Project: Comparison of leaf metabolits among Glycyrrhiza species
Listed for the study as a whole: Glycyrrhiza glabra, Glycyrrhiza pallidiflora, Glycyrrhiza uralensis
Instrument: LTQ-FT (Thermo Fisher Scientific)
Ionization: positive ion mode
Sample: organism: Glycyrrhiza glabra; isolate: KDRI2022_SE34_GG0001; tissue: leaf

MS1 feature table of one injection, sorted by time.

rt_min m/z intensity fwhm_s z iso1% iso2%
24.87 376.035 3.2e4 90 1 17 -
24.89 235.181 9.2e4 8 - - -
24.89 786.334 7.1e4 11 1 30 -
24.91 324.119 5.6e4 23 - - -
24.91 613.178 5.3e4 18 1 31 -
24.94 307.090 4.6e4 39 - - -
24.96 635.160 8.9e4 20 1 24 -
24.96 307.086 6.8e4 41 1 12 -
24.96 630.205 3.3e4 14 1 32 -
24.96 329.067 2.7e4 18 - - -
24.98 329.075 1.2e5 16 1 18 -
24.98 422.196 5.7e4 7 1 27 -
24.98 579.150 4.1e4 18 1 28 -
24.98 964.382 3.0e4 14 - - -
25.02 578.227 7.7e4 14 1 27 -
25.02 581.150 5.6e4 9 1 18 -
25.02 567.171 4.7e4 15 - - -
25.05 235.181 1.1e5 43 - - -
25.05 376.029 4.5e4 279 - - -
25.08 787.189 8.6e4 9 1 31 12
25.08 380.032 6.0e4 50 - - -
25.08 809.213 5.8e4 9 1 57 -
25.08 787.216 4.9e4 9 1 44 28
25.11 717.236 3.9e4 12 1 35 -
25.11 561.196 3.5e4 9 - - -
25.11 717.214 3.0e4 16 1 47 -
25.13 695.267 2.6e4 15 - - -
25.16 227.128 8.9e4 10 1 18 -
25.16 389.181 8.0e4 7 1 18 -
25.16 411.158 7.9e4 18 - - -
25.16 227.124 3.6e4 9 - - -
25.16 205.578 3.1e4 9 - - -
25.18 406.196 1.4e5 11 1 22 -
25.18 777.355 1.1e5 8 1 44 -
25.18 794.367 9.1e4 12 1 36 -
25.18 799.295 7.7e4 12 1 40 -
25.18 596.159 6.9e4 6 - - -
25.18 602.241 4.7e4 8 2 53 -
25.18 997.456 3.7e4 13 1 56 -
25.18 205.578 3.6e4 16 - - -
